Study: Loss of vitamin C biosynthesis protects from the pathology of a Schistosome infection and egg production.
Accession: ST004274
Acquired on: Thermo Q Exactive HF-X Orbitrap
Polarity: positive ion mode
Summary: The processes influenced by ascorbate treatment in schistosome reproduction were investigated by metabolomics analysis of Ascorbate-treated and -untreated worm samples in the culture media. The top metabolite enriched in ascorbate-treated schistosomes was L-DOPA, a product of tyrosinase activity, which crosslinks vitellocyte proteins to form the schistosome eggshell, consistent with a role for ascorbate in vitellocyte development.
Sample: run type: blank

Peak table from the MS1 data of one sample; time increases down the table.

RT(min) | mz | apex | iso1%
6.60 | 102.034 | 7.3e4 | -
6.60 | 202.994 | 5.7e4 | -
6.60 | 250.891 | 4.6e4 | -
6.60 | 774.271 | 4.4e4 | -
6.60 | 142.097 | 4.0e4 | -
6.60 | 182.025 | 3.7e4 | -
6.62 | 222.054 | 1.0e6 | 8
6.62 | 144.927 | 5.7e5 | -
6.62 | 208.990 | 4.5e5 | -
6.62 | 222.004 | 4.4e5 | -
6.62 | 154.005 | 4.0e5 | -
6.62 | 200.996 | 3.6e5 | -
6.62 | 262.981 | 2.2e5 | -
6.62 | 185.021 | 1.4e5 | -
6.62 | 200.023 | 1.2e5 | -
6.62 | 164.128 | 1.2e5 | -
6.62 | 94.045 | 1.2e5 | -
6.62 | 372.099 | 1.1e5 | -
6.62 | 241.049 | 1.0e5 | -
6.62 | 202.969 | 7.2e4 | -
6.62 | 179.053 | 6.5e4 | -
6.62 | 263.060 | 6.0e4 | -
6.62 | 339.017 | 5.9e4 | -
6.62 | 360.957 | 5.3e4 | -
6.62 | 146.925 | 5.2e4 | -
6.62 | 279.038 | 5.1e4 | -
6.62 | 463.301 | 5.1e4 | -
6.62 | 249.001 | 5.0e4 | -
6.62 | 318.947 | 4.0e4 | -
6.64 | 206.077 | 7.2e5 | 11
6.64 | 247.003 | 1.7e5 | -
6.64 | 195.031 | 1.6e5 | -
6.64 | 206.027 | 1.4e5 | -
6.64 | 139.017 | 1.4e5 | -
6.64 | 278.955 | 1.3e5 | -
6.64 | 124.024 | 1.2e5 | -
6.64 | 161.164 | 5.9e4 | -
6.64 | 184.045 | 5.5e4 | -
6.64 | 343.057 | 5.1e4 | -
6.64 | 217.104 | 4.8e4 | -
6.64 | 83.061 | 4.4e4 | -
6.64 | 138.027 | 4.0e4 | -
6.66 | 199.001 | 1.1e6 | -
6.66 | 183.061 | 4.8e5 | 9
6.66 | 120.966 | 2.2e5 | -
6.66 | 136.940 | 1.3e5 | -
6.66 | 721.504 | 1.3e5 | 63
6.66 | 181.023 | 9.4e4 | -
6.66 | 207.078 | 7.1e4 | -
6.66 | 163.968 | 5.8e4 | -
6.66 | 329.006 | 5.5e4 | -
6.66 | 473.263 | 4.4e4 | -
6.68 | 79.990 | 7.1e5 | -
6.68 | 166.051 | 5.1e5 | -
6.68 | 199.039 | 3.7e5 | -
6.68 | 176.139 | 2.7e5 | -
6.68 | 146.117 | 1.6e5 | -
6.68 | 94.929 | 1.6e5 | -
6.68 | 95.049 | 1.1e5 | -
6.68 | 150.058 | 6.6e4 | -
6.68 | 160.133 | 6.5e4 | -
6.68 | 92.057 | 4.8e4 | -
6.68 | 328.160 | 4.0e4 | -
6.68 | 625.235 | 3.8e4 | -
6.70 | 104.107 | 8.5e5 | -
6.70 | 165.054 | 5.8e5 | 9
6.70 | 105.042 | 4.7e5 | -
6.70 | 78.956 | 3.6e5 | -
6.70 | 147.044 | 1.4e5 | -
6.70 | 225.071 | 8.1e4 | -
6.70 | 181.032 | 7.9e4 | -
6.70 | 87.092 | 7.6e4 | -
6.70 | 207.993 | 6.5e4 | -
6.70 | 224.087 | 5.2e4 | -
6.70 | 140.107 | 4.4e4 | -
6.70 | 333.115 | 4.3e4 | -
6.70 | 183.024 | 4.2e4 | -
6.70 | 264.000 | 3.9e4 | -
6.70 | 106.065 | 3.6e4 | -
6.72 | 123.044 | 5.3e5 | -
6.72 | 119.049 | 2.1e5 | -
6.72 | 226.044 | 1.3e5 | -
6.72 | 118.065 | 1.1e5 | -
6.72 | 118.083 | 6.9e4 | -
6.72 | 121.065 | 5.1e4 | -
6.72 | 163.968 | 3.8e4 | -
6.74 | 139.050 | 2.3e5 | -
6.74 | 162.076 | 1.4e5 | -
6.74 | 242.018 | 7.0e4 | -
6.75 | 244.128 | 8.1e4 | -
6.75 | 117.102 | 6.2e4 | -
6.77 | 107.967 | 4.3e4 | -
6.79 | 215.175 | 4.0e4 | -
6.81 | 140.002 | 3.3e5 | -
6.83 | 72.081 | 6.2e4 | -
6.83 | 98.060 | 6.0e4 | -
6.83 | 176.875 | 3.8e4 | -
6.83 | 404.175 | 3.7e4 | -
6.87 | 170.092 | 1.8e5 | -
6.87 | 167.081 | 6.3e4 | -
